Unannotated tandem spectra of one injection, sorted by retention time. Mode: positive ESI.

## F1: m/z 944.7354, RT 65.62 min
* 926.834   100
* 889.687   49
* 610.432   35
* 888.651   33
* 620.708   29
* 909.744   29
* 845.734   27
* 584.531   26
* 615.357   26
* 744.562   25
* 663.534   25
* 884.670   24
* 789.478   24
* 898.941   23
* 881.753   21
* 680.372   20
* 589.505   19
* 839.549   19
* 731.055   18
* 762.762   18
* 728.486   16
* 399.442   15
* 558.630   15
* 475.454   15
* 818.652   15
* 386.369   14
* 534.375   14
* 248.185   13

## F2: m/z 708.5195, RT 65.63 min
* 551.334   100
* 607.397   89
* 495.271   45
* 663.460   29
* 184.075   8

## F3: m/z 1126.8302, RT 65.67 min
* 498.449   100
* 1070.991   48
* 1092.063   38
* 499.892   34
* 1067.744   34
* 464.445   30
* 463.447   29
* 1108.880   29
* 864.772   28
* 686.671   25
* 509.277   24
* 687.294   23
* 685.658   22
* 1110.101   19
* 621.516   18
* 637.405   17
* 664.602   16
* 612.547   14
* 1096.624   13
* 889.797   12
* 504.590   11
* 1068.975   9
* 758.748   9
* 952.888   8
* 488.025   8
* 1064.183   8
* 806.003   8
* 607.568   8

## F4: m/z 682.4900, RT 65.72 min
* 664.596   100
* 665.682   75
* 626.240   39
* 502.584   35
* 264.258   28
* 521.678   24
* 458.285   22
* 476.319   22
* 646.779   21
* 423.499   17
* 507.532   17
* 371.187   16
* 493.509   16
* 430.338   13
* 627.031   13
* 562.836   13
* 549.557   12
* 537.557   12
* 311.331   11
* 409.394   11
* 297.162   10
* 560.522   9
* 382.461   9
* 381.396   8
* 368.667   8
* 653.302   8
* 535.706   8
* 339.414   8

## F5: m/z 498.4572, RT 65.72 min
* 442.217   100
* 441.213   36
* 386.153   26
* 385.151   18
* 443.182   13
* 384.149   5
* 496.256   5
* 330.093   5
* 207.058   4
* 387.114   4
* 481.433   4
* 216.907   3

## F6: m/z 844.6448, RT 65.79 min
* 184.075   100
* 182.192   54
* 788.342   36
* 732.278   15
* 768.387   5
* 495.251   5
* 789.362   4
* 646.090   4
* 250.225   3
* 468.953   3
* 363.448   3
* 115.148   3
* 213.766   3
* 698.033   3

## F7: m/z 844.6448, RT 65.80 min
* 182.152   100
* 788.429   91
* 789.532   16
* 787.334   14
* 826.835   12
* 184.067   9
* 827.886   7
* 639.549   5
* 732.450   4
* 825.808   3

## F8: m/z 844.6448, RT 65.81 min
* 788.412   100
* 182.119   98
* 789.390   28
* 787.442   19
* 827.801   10
* 826.937   10
* 825.854   8
* 184.062   7
* 732.506   6
* 784.881   5
* 639.424   4
* 682.753   4
* 809.765   3
* 703.583   3

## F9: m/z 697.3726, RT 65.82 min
* 323.280   100
* 680.430   67
* 340.025   35
* 679.816   31
* 305.285   19
* 641.464   13
* 311.304   11
* 678.858   11
* 325.262   4

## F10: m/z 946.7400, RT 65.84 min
* 928.819   100
* 917.635   81
* 890.576   62
* 929.855   33
* 324.293   21
* 588.517   20
* 505.450   20
* 603.548   19
* 311.370   19
* 532.260   16
* 764.691   14
* 547.387   14
* 617.452   12
* 370.268   12
* 645.025   12
* 672.745   11
* 919.921   11
* 711.671   10
* 305.359   10
* 309.351   10
* 313.302   9
* 619.696   9
* 886.078   9
* 310.053   9
* 466.541   9
* 499.570   9
* 881.844   9
* 405.472   8

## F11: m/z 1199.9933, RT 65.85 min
* 537.588   100
* 1046.729   19
* 1181.971   16
* 282.282   15
* 1165.192   15
* 1182.828   13
* 895.710   13
* 1101.916   12
* 1154.146   10
* 882.818   10
* 253.209   8
* 890.197   8
* 817.588   8
* 1047.667   8
* 629.578   7
* 640.478   7
* 627.301   7
* 766.344   7
* 824.958   7
* 816.818   6
* 759.628   6
* 913.494   6
* 778.982   6
* 1109.585   6
* 839.387   6
* 1014.840   6
* 552.639   6
* 917.799   5

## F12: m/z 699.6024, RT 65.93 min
* 429.338   100
* 357.310   45
* 681.586   42
* 375.310   14
* 269.238   5

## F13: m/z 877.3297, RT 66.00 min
* 859.853   100
* 577.564   61
* 860.774   47
* 603.785   33
* 578.655   28
* 858.777   27
* 805.755   22
* 842.763   16
* 821.531   15
* 309.284   14
* 580.660   13
* 605.655   12
* 817.628   12
* 184.059   11
* 604.834   10
* 494.484   9
* 575.689   8
* 465.465   8
* 764.817   8
* 579.578   7
* 352.250   7
* 311.255   7
* 845.699   7
* 790.670   7
* 433.170   6
* 826.711   6
* 820.724   6
* 466.409   6

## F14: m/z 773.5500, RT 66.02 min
* 184.075   100
* 185.079   13
* 773.539   4
* 328.324   4
* 186.080   3

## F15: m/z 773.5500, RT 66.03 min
* 632.633   100
* 184.023   89
* 755.789   36
* 185.020   17
* 417.104   12
* 631.608   11
* 756.620   7
* 328.287   7
* 737.762   5
* 714.105   5
* 754.888   5
* 604.676   4
* 738.734   4
* 416.102   4
* 630.700   4
* 521.360   4
* 503.296   3
* 186.099   3
* 433.142   3
* 507.674   3

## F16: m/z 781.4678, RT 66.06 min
* 407.424   100
* 389.412   49
* 640.665   30
* 764.603   22
* 763.884   14
* 340.045   12
* 639.607   12
* 392.379   7
* 393.401   5
* 394.374   5
* 762.778   5
* 364.338   4
* 390.330   4
* 388.408   4

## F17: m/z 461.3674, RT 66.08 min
* 289.198   100
* 303.163   92
* 141.086   79
* 443.471   61
* 155.099   58
* 307.143   40
* 321.223   38
* 85.118   35
* 149.082   19
* 444.338   9
* 405.234   7
* 377.380   5
* 442.536   5
* 415.495   4
* 389.447   4
* 335.380   4
* 387.469   3
* 135.163   3

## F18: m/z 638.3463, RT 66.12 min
* 582.252   100
* 526.189   28
* 581.248   13
* 393.091   10
* 525.185   8
* 394.094   7
* 215.085   5
* 337.027   5
* 367.324   4
* 311.298   3

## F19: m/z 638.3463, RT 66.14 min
* 582.286   100
* 581.249   20
* 621.534   12
* 620.859   9
* 431.360   4
* 526.199   4
* 367.292   3

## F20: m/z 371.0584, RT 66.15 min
* 328.997   100
* 355.076   22
* 194.995   18
* 353.081   17
* 294.934   12
* 310.991   9
* 259.281   6
* 299.218   4

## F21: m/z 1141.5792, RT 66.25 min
* 311.360   100
* 905.815   31
* 1029.231   21
* 1122.863   21
* 312.298   17
* 1123.868   17
* 479.411   15
* 677.542   14
* 1068.815   12
* 1079.038   9
* 1111.773   8
* 871.861   7
* 1104.427   7
* 902.635   7
* 1096.820   7
* 1085.006   7
* 685.515   7
* 410.724   7
* 756.857   6
* 862.783   6
* 712.130   6
* 583.365   5
* 623.457   5
* 909.945   5
* 645.851   5
* 1081.855   5
* 775.866   5
* 498.375   5

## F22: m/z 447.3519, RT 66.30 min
* 289.101   100
* 141.089   76
* 307.198   34
* 85.048   29
* 149.016   7

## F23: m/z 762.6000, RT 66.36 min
* 184.041   100
* 185.069   20
* 186.010   4

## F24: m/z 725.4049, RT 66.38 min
* 351.303   100
* 708.349   62
* 340.092   33
* 707.631   29
* 706.582   15
* 365.267   14
* 588.497   11
* 364.284   11
* 361.236   6
* 689.757   4
* 362.219   3
* 423.520   3

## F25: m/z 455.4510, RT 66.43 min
* 437.424   100
* 383.330   28
* 399.241   9
* 438.475   8
* 435.405   5
* 365.442   4
* 315.230   4
* 413.437   4
* 400.384   3

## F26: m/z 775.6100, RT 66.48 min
* 184.036   100
* 185.009   14

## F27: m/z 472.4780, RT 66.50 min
* 186.051   100
* 239.163   83
* 230.735   81
* 336.754   79

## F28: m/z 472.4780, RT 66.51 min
* 454.444   100
* 455.426   97
* 417.356   20
* 262.325   18
* 437.421   12
* 195.158   12
* 377.277   11
* 388.309   11
* 346.218   10
* 233.244   9
* 444.266   9
* 364.435   9
* 457.749   9
* 331.298   9
* 108.987   8
* 325.397   8
* 403.265   8
* 283.290   8
* 439.258   8
* 400.897   8
* 436.473   7
* 410.362   7
* 203.001   7
* 463.371   7
* 359.360   7
* 213.189   6
* 409.432   6
* 191.203   6

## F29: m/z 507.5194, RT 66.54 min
* 453.468   100
* 433.479   20
* 435.468   6
* 417.443   4
* 489.417   4
* 415.468   4

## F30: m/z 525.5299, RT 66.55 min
* 469.123   100
* 449.076   25
* 337.028   20
* 470.124   16
* 239.049   15
* 413.057   11
* 109.103   6
* 345.310   5
* 361.081   5
* 359.689   5
* 274.173   5
* 363.331   5
* 444.012   5
* 488.988   5
* 282.301   5
* 381.681   5
* 96.126   4
* 476.255   4
* 90.926   4

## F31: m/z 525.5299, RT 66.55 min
* 507.533   100
* 453.483   21
* 469.165   17
* 508.479   8
* 470.188   6

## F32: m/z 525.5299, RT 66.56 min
* 507.581   100
* 453.442   22
* 469.161   19
* 508.548   8
* 470.179   3

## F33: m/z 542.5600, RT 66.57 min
* 525.470   100
* 243.899   88
* 303.163   88
* 447.364   87
* 282.285   86
* 284.297   85
* 134.891   83
* 316.322   82
* 244.744   80
* 91.981   78
* 411.008   76
* 113.025   75
* 206.189   72
* 332.957   72
* 295.106   64

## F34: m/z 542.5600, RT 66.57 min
* 525.468   100
* 524.527   73
* 507.420   21
* 465.463   20
* 506.545   19
* 451.444   15
* 444.485   11
* 276.260   11
* 423.506   10
* 261.210   10
* 437.499   8
* 434.523   8
* 493.548   8
* 381.303   8
* 318.274   7
* 284.311   6
* 409.435   6
* 486.319   6
* 470.410   6
* 495.381   6
* 514.493   6
* 395.472   6
* 359.358   5
* 468.361   5
* 353.410   5
* 157.018   5
* 435.512   5
* 430.393   5

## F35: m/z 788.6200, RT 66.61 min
* 184.067   100
* 342.379   15
* 185.042   10
* 732.335   9
* 770.867   4
* 508.109   4

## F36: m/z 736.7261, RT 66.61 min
* 184.075   100
* 185.079   24
* 186.080   10
* 294.318   5

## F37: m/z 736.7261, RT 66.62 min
* 184.031   100
* 719.674   90
* 718.667   49
* 185.063   32
* 701.724   25
* 376.254   13
* 186.106   11
* 583.636   9
* 680.612   9
* 437.511   9
* 479.507   8
* 493.475   8
* 451.484   8
* 709.019   7
* 423.458   7
* 701.104   7
* 480.507   6
* 397.355   6
* 481.555   6
* 496.481   6
* 337.395   6
* 663.587   5
* 595.705   5
* 664.621   5
* 612.557   4
* 565.558   4
* 466.390   4
* 467.496   4

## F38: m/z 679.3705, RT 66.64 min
* 423.460   100
* 661.697   62
* 607.713   30
* 311.038   19
* 660.790   15
* 184.129   10
* 623.435   10
* 257.200   9
* 441.530   8
* 589.659   8
* 637.356   8
* 662.591   8
* 185.157   7
* 507.767   7
* 550.530   6
* 481.442   5
* 619.693   5
* 479.530   5
* 485.343   5
* 621.506   5
* 339.299   5
* 408.383   4
* 650.232   4
* 437.783   4
* 337.327   4
* 269.253   4
* 325.390   4
* 453.237   4

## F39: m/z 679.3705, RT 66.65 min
* 423.477   100
* 661.612   68
* 409.426   42
* 662.621   33
* 184.069   27
* 607.668   25
* 311.292   22
* 623.577   17
* 451.387   14
* 660.810   13
* 507.616   12
* 621.489   10
* 395.354   10
* 550.382   10
* 325.254   8
* 185.127   8
* 479.548   7
* 271.141   7
* 239.089   7
* 635.495   6
* 555.561   6
* 606.595   6
* 175.101   6
* 422.488   6
* 257.174   5
* 619.579   5
* 408.344   5
* 392.357   4

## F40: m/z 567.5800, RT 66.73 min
* 310.342   100
* 282.314   90
* 311.320   66
* 283.299   51
* 281.335   49
* 309.342   43
* 328.346   32
* 549.598   31
* 300.311   25
* 329.328   17
* 299.322   14
* 327.354   13
* 301.285   12
* 312.294   10
* 284.247   8
* 548.605   5

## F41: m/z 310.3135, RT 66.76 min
* 293.331   100
* 275.319   46
* 292.356   7
* 156.197   6
* 226.287   6
* 254.320   4
* 163.166   4
* 128.120   3
* 240.299   3
* 250.205   3
* 198.253   3

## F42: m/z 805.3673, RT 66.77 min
* 184.075   100
* 185.079   18
* 195.038   14
* 142.123   13
* 186.079   10
* 311.294   8
* 95.087   7
* 770.481   6
* 519.217   6
* 639.472   6
* 541.312   5
* 595.481   5
* 337.732   5
* 96.044   5
* 170.193   5
* 146.904   5
* 456.208   5
* 115.968   4

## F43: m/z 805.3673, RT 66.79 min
* 787.751   100
* 392.290   71
* 788.559   60
* 786.728   56
* 393.394   50
* 414.331   38
* 770.576   36
* 390.388   29
* 423.520   29
* 367.312   28
* 325.376   27
* 749.507   25
* 413.421   25
* 353.354   23
* 664.654   22
* 395.434   21
* 184.083   21
* 339.349   21
* 465.398   21
* 507.606   20
* 769.870   20
* 707.330   19
* 733.722   17
* 391.390   17
* 761.568   17
* 493.582   16
* 311.357   16
* 548.617   15

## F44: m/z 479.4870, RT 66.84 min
* 425.452   100
* 405.432   18
* 461.469   12
* 407.430   9
* 387.423   5
* 443.500   3

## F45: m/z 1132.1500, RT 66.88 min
* 1132.144   100
* 685.573   79
* 1113.919   38
* 757.854   13
* 1114.929   13
* 567.477   12
* 1040.711   11
* 431.215   11
* 521.565   10
* 355.133   9
* 686.681   9
* 467.427   9
* 432.365   8
* 500.375   8
* 708.692   7
* 850.264   7
* 1075.875   7
* 543.620   7
* 419.453   7
* 816.663   7
* 525.270   6
* 454.168   6
* 973.042   6
* 511.461   6
* 922.367   6
* 651.762   6
* 283.011   6
* 1073.239   5

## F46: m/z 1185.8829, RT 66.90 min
* 1168.095   100
* 615.652   58
* 1150.716   42
* 1169.012   42
* 1130.612   38
* 792.419   32
* 837.319   30
* 1154.015   26
* 565.753   26
* 847.579   26
* 820.574   24
* 777.768   23
* 1149.947   22
* 864.847   21
* 1126.318   21
* 603.795   20
* 558.281   20
* 564.510   20
* 920.601   20
* 311.331   18
* 765.649   18
* 1132.510   17
* 768.603   17
* 939.418   15
* 914.086   15
* 1127.894   15
* 823.573   15
* 758.668   15

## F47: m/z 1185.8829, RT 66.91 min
* 1168.146   100
* 1167.332   74
* 616.721   66
* 565.567   54
* 1151.163   47
* 1156.284   42
* 617.855   38
* 812.572   37
* 806.739   34
* 310.319   34
* 1141.239   32
* 582.716   32
* 664.727   28
* 908.832   26
* 912.574   26
* 781.645   25
* 735.747   25
* 847.715   24
* 969.111   23
* 523.820   23
* 845.965   23
* 1109.844   23
* 769.846   22
* 464.395   22
* 957.185   21
* 600.520   21
* 543.779   21
* 578.245   21

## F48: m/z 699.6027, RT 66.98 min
* 429.321   100
* 357.292   44
* 681.641   39
* 375.336   10
* 269.322   6
* 682.492   3
* 680.648   3

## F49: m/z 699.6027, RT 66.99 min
* 429.294   100
* 357.257   43
* 681.666   40
* 375.272   14
* 680.964   6
* 682.570   4
* 269.251   4
* 447.269   4

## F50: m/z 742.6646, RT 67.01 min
* 683.617   100
* 579.662   75
* 724.722   58
* 707.680   50
* 725.652   44
* 601.593   38
* 469.439   28
* 390.377   22
* 378.346   21
* 441.424   20
* 364.240   20
* 404.363   17
* 392.339   10
* 684.658   9
* 478.680   9
* 184.130   9
* 474.439   8
* 665.716   7
* 365.297   7
* 483.446   7
* 497.538   7
* 353.435   7
* 523.315   6
* 406.438   6
* 593.627   6
* 455.316   5
* 714.758   5
* 524.512   5

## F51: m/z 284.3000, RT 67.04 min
* 267.256   100
* 266.242   57
* 249.245   51
* 248.229   23
* 185.208   3
* 199.241   3
* 242.201   3
* 128.146   3

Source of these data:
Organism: Mus musculus
MS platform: LTQ Orbitrap Velos
Preparation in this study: Lipid extraction from about 2x10^5 dendritic cells; LC-MS in positive ion mode on an LTQ Orbitrap Velos.
Sample: time: 4 h; treatment: mock inoculum; material: dendritic cells; method: lipidomics, positive mode, LTQ Orbitrap Velos
Title: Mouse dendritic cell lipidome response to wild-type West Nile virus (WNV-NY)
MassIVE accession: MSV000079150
